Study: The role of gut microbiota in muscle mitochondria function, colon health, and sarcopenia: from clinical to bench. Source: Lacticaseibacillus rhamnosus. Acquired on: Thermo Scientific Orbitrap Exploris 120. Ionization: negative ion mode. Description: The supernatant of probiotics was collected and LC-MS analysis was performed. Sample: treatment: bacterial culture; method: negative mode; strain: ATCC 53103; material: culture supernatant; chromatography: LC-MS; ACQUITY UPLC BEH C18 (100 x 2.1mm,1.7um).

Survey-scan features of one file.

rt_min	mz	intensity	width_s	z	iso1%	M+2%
2.02	439.3	5.9e4	5	-	-	-
2.02	81.0	5.5e4	4	-	-	-
2.02	488.1	5.0e4	3	-	-	-
2.02	1043.6	4.6e4	8	-	-	-
2.03	214.1	7.6e5	3	-	-	-
2.03	435.2	5.0e5	5	-	-	-
2.03	280.1	2.3e5	5	-	-	-
2.03	522.3	1.5e5	5	1	27	-
2.03	414.1	8.2e4	7	-	-	-
2.03	70.0	7.5e4	3	-	-	-
2.03	239.1	6.6e4	5	-	-	-
2.03	253.2	3.6e4	8	-	-	-
2.03	998.5	3.5e4	5	-	-	-
2.04	306.2	3.3e5	4	-	-	-
2.04	225.1	1.8e5	13	-	-	-
2.04	118.0	1.1e5	12	-	-	-
2.04	205.1	7.8e4	5	-	-	-
2.04	768.5	5.0e4	4	-	-	-
2.04	282.3	3.6e4	5	-	-	-
2.05	391.2	3.3e5	7	-	-	-
2.05	432.2	3.4e4	4	-	-	-
2.06	213.1	8.2e5	4	-	-	-
2.06	123.1	2.5e5	4	-	-	-
2.07	173.1	6.7e5	4	-	-	-
2.07	143.0	5.6e5	5	-	-	-
2.07	159.0	2.2e5	8	-	-	-
2.07	1103.6	1.4e5	9	1	48	27
2.07	261.1	1.3e5	5	-	-	-
2.08	196.1	3.4e5	7	-	-	-
2.08	190.0	3.2e5	6	-	-	-
2.08	351.1	2.6e5	3	-	-	-
2.08	245.1	2.3e5	7	-	-	-
2.08	258.1	1.4e5	9	-	-	-
2.08	368.2	1.1e5	3	-	-	-
2.08	292.1	6.7e4	5	-	-	-
2.08	1079.6	3.7e4	5	-	-	-
2.08	452.1	1.7e4	3	-	-	-
2.09	329.1	5.8e5	5	-	-	-
2.09	108.0	1.8e5	5	-	-	-
2.09	325.0	1.7e5	7	-	-	-
2.09	247.1	1.4e5	6	-	-	-
2.09	264.1	1.3e5	6	-	-	-
2.09	318.1	1.0e5	3	-	-	-
2.09	404.2	8.0e4	4	-	-	-
2.09	1086.6	4.8e4	7	-	-	-
2.11	160.0	3.6e5	5	-	-	-
2.11	185.0	2.7e5	7	-	-	-
2.11	1147.6	1.5e5	9	-	-	-
2.11	251.1	1.3e5	16	-	-	-
2.11	367.1	2.9e4	5	-	-	-
2.12	441.1	2.5e5	3	-	-	-
2.12	270.1	2.1e5	4	-	-	-
2.12	467.1	1.9e5	5	1	26	-
2.12	419.1	1.6e5	3	-	-	-
2.12	431.1	6.7e4	2	-	-	-
2.12	399.3	6.1e4	6	-	-	-
2.12	1192.7	5.7e4	4	-	-	-
2.12	1130.6	4.9e4	6	1	76	-
2.12	642.1	4.5e4	4	-	-	-
2.12	92.0	4.4e4	7	-	-	-
2.13	192.0	1.4e6	7	-	-	-
2.13	349.1	7.7e5	3	1	9	-
2.13	445.1	6.6e5	3	1	23	4
2.13	263.1	2.6e5	9	-	-	-
2.13	282.1	1.5e5	4	-	-	-
2.13	289.1	1.1e5	5	-	-	-
2.13	426.2	1.0e5	3	-	-	-
2.13	639.1	8.3e4	4	-	-	-
2.13	615.1	7.9e4	3	-	-	-
2.13	593.1	7.5e4	3	-	-	-
2.13	125.0	7.2e4	10	-	-	-
2.13	415.1	5.9e4	5	-	-	-
2.13	485.2	3.9e4	7	-	-	-
2.14	803.2	9.2e5	3	1	41	-
2.14	825.2	5.1e5	3	1	33	-
2.14	306.2	4.9e5	4	-	-	-
2.14	243.1	4.7e5	4	-	-	-
2.14	303.1	4.3e5	4	-	-	-
2.14	330.1	3.3e5	4	-	-	-
2.14	135.0	3.2e5	4	-	-	-
2.14	412.1	2.8e5	4	-	-	-
2.14	573.1	2.6e5	4	-	-	-
2.14	571.1	2.3e5	3	1	30	-
2.14	847.2	2.2e5	3	-	-	-
2.14	574.2	2.2e5	3	-	-	-
2.14	421.1	1.8e5	4	-	-	-
2.14	203.1	1.8e5	4	-	-	-
2.14	511.2	1.7e5	3	-	-	-
2.14	279.1	1.4e5	4	-	-	-
2.14	305.0	1.3e5	4	-	-	-
2.14	381.1	1.2e5	3	-	-	-
2.14	1148.6	9.1e4	7	-	-	-
2.14	1072.3	6.5e4	3	-	-	-
2.14	1174.6	5.2e4	4	-	-	-
2.14	396.1	3.6e4	7	-	-	-
2.14	401.1	2.9e4	8	-	-	-
2.15	460.1	1.2e5	4	-	-	-
2.15	1191.7	1.2e5	5	-	-	-
2.15	570.3	4.8e4	8	-	-	-
2.16	379.1	8.4e5	4	-	-	-
2.16	357.1	7.0e5	3	-	-	-
2.16	333.1	4.7e5	4	-	-	-
2.16	352.1	2.2e5	5	-	-	-
2.17	171.0	3.1e5	5	-	-	-
2.17	274.1	1.6e5	4	-	-	-
2.17	395.1	1.4e5	3	-	-	-
2.17	297.2	9.3e4	13	-	-	-
2.18	340.2	1.7e5	3	-	-	-
2.18	503.3	1.2e5	3	-	-	-
2.20	293.2	4.3e5	3	-	-	-
2.20	249.1	2.9e5	5	-	-	-
2.20	165.0	1.7e5	5	-	-	-
2.23	277.1	5.7e5	12	-	-	-
2.24	275.1	1.1e6	3	-	-	-
2.24	252.1	8.2e5	3	-	-	-
2.26	227.1	5.5e5	4	-	-	-
2.27	217.0	6.3e5	11	-	-	-
2.27	439.2	3.7e5	5	-	-	-
2.27	314.2	3.0e5	5	-	-	-
2.28	75.0	4.8e5	6	-	-	-
2.29	489.3	7.9e5	6	-	-	-
2.30	229.1	1.4e6	3	-	-	-
2.30	370.1	1.1e6	11	-	-	-
2.33	405.2	1.2e6	7	-	-	-
2.33	330.2	1.1e6	5	-	-	-
2.33	291.1	8.8e5	7	-	-	-
2.33	444.2	4.1e5	6	-	-	-
2.33	283.3	4.1e5	18	-	-	-
2.33	165.1	3.5e5	5	-	-	-
2.35	98.0	1.1e6	6	-	-	-
2.35	269.1	9.5e5	8	-	-	-
2.35	111.0	8.1e5	3	-	-	-
2.36	131.1	1.2e6	7	-	-	-
2.37	259.1	1.4e6	7	-	-	-
2.37	317.1	6.4e5	2	-	-	-
2.38	160.1	1.3e6	3	-	-	-
2.38	103.0	1.2e6	3	-	-	-
2.38	255.2	8.9e5	7	-	-	-
2.38	213.0	8.8e5	2	-	-	-
2.38	297.2	1.4e5	12	-	-	-
2.39	332.1	6.8e5	4	-	-	-
2.39	85.0	3.8e5	9	-	-	-
2.39	249.1	3.4e5	3	-	-	-
2.40	216.9	7.4e5	3	-	-	-
2.40	229.1	4.6e5	4	-	-	-
2.41	176.0	2.8e5	4	-	-	-
2.41	153.0	2.1e5	3	-	-	-
2.43	300.2	6.7e5	7	-	-	-
2.43	425.2	4.1e5	5	-	-	-
2.43	431.2	3.6e5	3	-	-	-
2.43	452.3	3.3e5	3	-	-	-
2.43	642.4	3.3e5	3	-	-	-
2.43	359.1	3.0e5	3	-	-	-
2.43	198.1	2.7e5	3	-	-	-
2.43	199.1	2.3e5	5	-	-	-
2.43	203.1	2.0e5	4	-	-	-
2.44	489.2	1.7e5	4	-	-	-
2.44	620.3	1.5e5	4	-	-	-
2.44	137.0	9.0e4	7	-	-	-
2.44	185.1	8.9e4	5	-	-	-
2.45	316.2	8.7e5	6	-	-	-
2.45	321.1	7.9e5	3	1	13	-
2.45	329.2	4.9e5	3	-	-	-
2.45	281.2	2.1e5	20	-	-	-
2.45	269.2	1.8e5	11	-	-	-
2.45	600.3	1.3e5	3	-	-	-
2.46	557.3	7.2e5	3	1	26	-
2.46	173.1	4.2e5	4	-	-	-
2.46	223.1	2.3e5	4	-	-	-
2.46	225.1	1.6e5	3	-	-	-
2.46	423.2	1.3e5	5	-	-	-
2.46	421.2	1.0e5	5	-	-	-
2.47	255.2	6.6e5	5	1	25	24
2.47	371.2	1.7e5	6	-	-	-
2.48	389.2	3.3e5	7	-	-	-
2.48	312.1	2.3e5	4	-	-	-
2.48	442.3	1.9e5	4	-	-	-
2.49	215.1	1.3e6	4	-	-	-
2.49	184.1	6.7e5	3	-	-	-
2.49	214.1	4.5e5	3	-	-	-
2.49	291.1	2.7e5	3	-	-	-
2.49	196.1	2.5e5	3	-	-	-
2.49	285.2	2.2e5	3	-	-	-
2.49	278.1	9.5e4	8	-	-	-
2.49	125.0	7.3e4	7	-	-	-
2.49	168.1	5.3e4	8	-	-	-
2.50	274.1	4.7e5	4	-	-	-
2.50	785.5	2.4e5	3	-	-	-
2.50	417.2	1.9e5	3	-	-	-
2.50	443.2	1.5e5	2	-	-	-
2.50	619.3	1.2e5	3	-	-	-
2.51	105.0	1.3e6	4	-	-	-
2.51	183.1	4.5e5	3	-	-	-
2.51	427.1	2.4e5	3	-	-	-
2.51	477.2	2.2e5	3	-	-	-
2.51	745.4	2.2e5	4	1	50	-
2.51	339.1	1.6e5	3	-	-	-
2.51	290.1	1.5e5	3	-	-	-
2.51	159.0	7.6e4	7	-	-	-
2.53	193.1	1.4e6	3	-	-	-
2.53	223.1	6.6e5	3	-	-	-
2.53	326.2	2.6e5	8	-	-	-
2.53	512.2	2.2e5	3	-	-	-
2.53	448.2	2.0e5	5	-	-	-
2.53	451.2	1.9e5	3	-	-	-
2.53	205.1	1.9e5	3	-	-	-
2.53	491.2	1.1e5	3	-	-	-
2.53	365.1	6.8e4	5	-	-	-
2.53	356.2	5.6e4	7	-	-	-
2.54	284.1	7.8e5	3	-	-	-
2.54	535.2	3.5e5	3	-	-	-
2.54	452.3	3.4e5	3	-	-	-
2.54	437.3	3.2e5	4	1	33	-
2.54	271.1	2.3e5	3	-	-	-
2.54	476.3	1.2e5	6	-	-	-
2.54	492.2	9.7e4	5	-	-	-
2.54	360.2	6.8e4	3	-	-	-
2.54	348.1	6.5e4	4	-	-	-
2.54	140.0	4.6e4	3	-	-	-
2.55	313.1	6.8e5	3	-	-	-
2.55	250.1	3.1e5	3	-	-	-
2.55	367.1	2.5e5	3	-	-	-
2.55	343.1	2.4e5	3	-	-	-
2.55	431.2	2.4e5	4	-	-	-
2.55	551.2	1.3e5	3	-	-	-
2.55	355.1	9.4e4	5	-	-	-
2.55	299.1	5.6e4	5	-	-	-
2.55	135.0	4.4e4	4	-	-	-
2.55	644.4	4.1e4	4	-	-	-
2.56	441.2	2.3e5	4	-	-	-
2.56	261.1	1.6e5	4	-	-	-
2.56	505.2	1.3e5	4	-	-	-
2.56	788.4	1.1e5	5	-	-	-
2.57	468.1	1.4e6	3	1	18	-
2.57	255.2	6.1e5	5	-	-	-
2.57	247.1	3.3e5	2	-	-	-
2.57	337.1	2.3e5	3	-	-	-
2.57	801.5	2.0e5	3	-	-	-
2.57	197.0	1.8e5	3	-	-	-
2.57	284.3	9.5e4	11	-	-	-
2.57	318.1	8.9e4	6	-	-	-
2.57	311.1	5.8e4	3	-	-	-
2.57	151.1	5.2e4	5	-	-	-
2.58	398.1	1.1e6	4	1	16	-
2.58	305.1	3.7e5	3	-	-	-
2.58	234.1	3.1e5	5	-	-	-
2.58	411.1	1.8e5	5	-	-	-
2.58	253.2	5.7e4	4	-	-	-
2.59	241.1	1.2e6	3	-	-	-
2.59	579.4	1.2e5	3	-	-	-
2.60	414.1	2.7e5	4	-	-	-
2.60	292.1	2.6e5	7	-	-	-
2.61	224.1	7.1e5	7	-	-	-
2.61	229.1	5.4e5	6	-	-	-
2.61	279.1	4.0e5	3	-	-	-
2.61	332.1	4.0e5	4	-	-	-
2.61	397.2	3.4e5	8	-	-	-
2.61	276.1	3.4e5	3	-	-	-
2.61	360.2	3.4e5	6	-	-	-
2.61	498.3	3.0e5	8	-	-	-
2.61	270.1	2.7e5	7	-	-	-
2.61	635.3	2.6e5	3	-	-	-
2.61	442.3	2.5e5	5	-	-	-
2.61	169.1	2.2e5	3	-	-	-
2.61	444.1	1.7e5	2	-	-	-
2.61	185.1	1.1e5	5	-	-	-
2.62	257.2	1.3e6	3	-	-	-
2.62	344.1	1.2e6	3	-	-	-
2.62	415.2	1.1e6	3	-	-	-
2.62	72.0	1.1e6	3	-	-	-
2.62	192.1	1.0e6	3	-	-	-
2.62	288.2	9.9e5	3	1	22	-
2.62	142.1	8.6e5	3	-	-	-
2.62	207.1	7.7e5	5	-	-	-
2.62	338.2	5.7e5	7	-	-	-
2.62	427.2	5.7e5	5	1	35	-
2.62	363.1	4.7e5	3	-	-	-
2.62	367.1	4.7e5	2	-	-	-
2.62	256.1	4.4e5	7	-	-	-
2.62	220.1	4.4e5	3	-	-	-
2.62	341.1	4.3e5	6	-	-	-
2.62	538.3	4.2e5	7	-	-	-
2.62	306.1	3.3e5	5	-	-	-
2.62	506.3	3.3e5	5	-	-	-
2.62	254.1	2.3e5	6	-	-	-
2.62	206.1	2.2e5	8	-	-	-
2.62	521.2	2.1e5	3	-	-	-
2.62	516.2	1.9e5	4	-	-	-
2.62	358.2	1.7e5	7	-	-	-
2.62	528.2	1.5e5	3	-	-	-
2.62	465.2	1.0e5	5	-	-	-
2.64	313.1	9.4e5	4	1	20	29
2.64	191.0	4.9e5	8	-	-	-
2.64	523.3	4.7e5	3	-	-	-
2.64	223.1	3.3e5	5	-	-	-
2.64	260.1	3.0e5	5	-	-	-
2.64	237.1	1.6e5	7	-	-	-
2.64	263.1	1.2e5	4	-	-	-
2.65	291.1	1.2e6	4	-	-	-
2.65	172.0	1.1e6	5	-	-	-
2.65	431.2	4.3e5	5	-	-	-
2.65	327.2	2.1e5	7	-	-	-
2.65	423.1	2.0e5	7	-	-	-
2.65	513.3	1.7e5	6	-	-	-
2.65	154.1	1.5e5	5	-	-	-
2.66	486.2	1.5e6	3	-	-	-
2.66	429.2	1.3e6	3	1	27	-
2.66	462.2	1.2e6	5	1	29	-
2.66	343.2	1.2e6	4	-	-	-
2.66	272.1	1.1e6	7	1	17	-
2.66	357.2	8.8e5	7	-	-	-
2.66	240.1	7.6e5	5	-	-	-
2.66	244.1	7.2e5	4	-	-	-
2.66	184.1	6.4e5	6	-	-	-
2.66	235.0	5.7e5	7	-	-	-
2.66	342.2	5.6e5	4	-	-	-
2.66	265.1	3.9e5	3	-	-	-
2.66	312.2	3.3e5	6	-	-	-
2.66	248.1	3.2e5	5	-	-	-
2.66	545.2	3.2e5	4	-	-	-
2.66	334.1	3.1e5	5	-	-	-
2.66	99.0	3.0e5	14	-	-	-
2.66	200.1	2.8e5	5	-	-	-
2.66	198.1	2.4e5	9	-	-	-
2.67	374.1	1.3e6	3	1	28	13
2.67	424.2	1.0e6	3	-	-	-
2.67	448.2	1.0e6	3	1	28	-
2.67	128.0	9.5e5	3	-	-	-
2.67	508.2	8.2e5	3	1	29	-
2.67	455.2	6.5e5	4	-	-	-
2.67	445.2	5.2e5	3	-	-	-
2.67	324.2	4.8e5	7	-	-	-
2.67	526.3	4.6e5	4	-	-	-
2.67	454.2	3.3e5	4	-	-	-
2.67	320.1	3.2e5	6	-	-	-
2.67	211.1	2.7e5	4	-	-	-
2.67	196.1	2.6e5	3	-	-	-
2.67	361.1	2.4e5	6	-	-	-
2.67	458.3	2.3e5	7	-	-	-
2.67	417.2	2.2e5	7	-	-	-
2.67	541.3	2.1e5	4	-	-	-
2.67	259.0	1.9e5	5	-	-	-
2.67	238.1	1.8e5	4	-	-	-
2.67	410.2	1.5e5	3	-	-	-
2.67	457.2	1.5e5	4	-	-	-
2.67	336.1	1.4e5	5	-	-	-
2.67	305.1	1.2e5	4	-	-	-
2.68	158.1	1.2e6	4	-	-	-
2.68	401.2	8.8e5	3	-	-	-
2.68	310.1	7.0e5	3	-	-	-
2.68	482.3	4.1e5	4	-	-	-
2.68	309.2	4.1e5	3	-	-	-
2.68	371.2	3.9e5	3	-	-	-
2.68	440.3	3.7e5	2	-	-	-
2.68	330.2	3.0e5	7	-	-	-
2.68	199.1	2.8e5	3	-	-	-
2.68	347.2	1.7e5	3	-	-	-
2.68	290.1	1.4e5	5	-	-	-
2.68	678.4	1.1e5	5	-	-	-
2.69	690.4	1.4e6	4	1	36	-
2.69	189.1	1.3e6	3	-	-	-
2.69	286.1	1.2e6	4	-	-	-
2.69	355.2	1.2e6	3	1	32	-
2.69	221.1	1.0e6	3	-	-	-
2.69	269.1	1.0e6	7	-	-	-
2.69	316.2	8.0e5	8	1	34	-
2.69	259.1	7.7e5	4	-	-	-
2.69	212.1	7.7e5	6	-	-	-
2.69	157.1	7.7e5	3	-	-	-
2.69	255.2	7.0e5	5	-	-	-
2.69	228.1	5.6e5	3	-	-	-
2.69	364.3	5.2e5	3	-	-	-
2.69	373.2	4.7e5	4	-	-	-
2.69	560.3	4.6e5	4	1	31	-
2.69	437.3	4.5e5	3	-	-	-
2.69	636.3	4.4e5	2	-	-	-
2.69	413.2	3.7e5	4	-	-	-
2.69	117.0	3.1e5	7	-	-	-
2.69	512.3	2.8e5	7	-	-	-
2.69	149.0	2.7e5	7	-	-	-
2.69	301.1	2.7e5	9	-	-	-
2.69	185.1	2.6e5	3	-	-	-
2.69	414.2	2.3e5	5	-	-	-
2.69	266.1	2.3e5	3	-	-	-
2.69	230.1	2.1e5	8	-	-	-
2.69	195.1	2.0e5	3	-	-	-
2.69	484.3	1.9e5	3	-	-	-
2.69	539.3	1.4e5	7	-	-	-
2.69	145.0	1.4e5	3	-	-	-
2.70	159.0	1.5e6	3	-	-	-
2.70	146.0	1.4e6	4	-	-	-
2.70	251.1	1.4e6	3	-	-	-
2.70	383.2	1.3e6	3	1	16	-
2.70	438.2	8.7e5	3	1	21	-
2.70	408.2	7.9e5	7	1	19	-
2.70	258.1	6.9e5	3	-	-	-
2.70	293.2	3.2e5	6	-	-	-
2.70	687.4	3.0e5	7	-	-	-
2.70	763.5	2.3e5	3	-	-	-
2.70	112.0	1.1e5	14	-	-	-
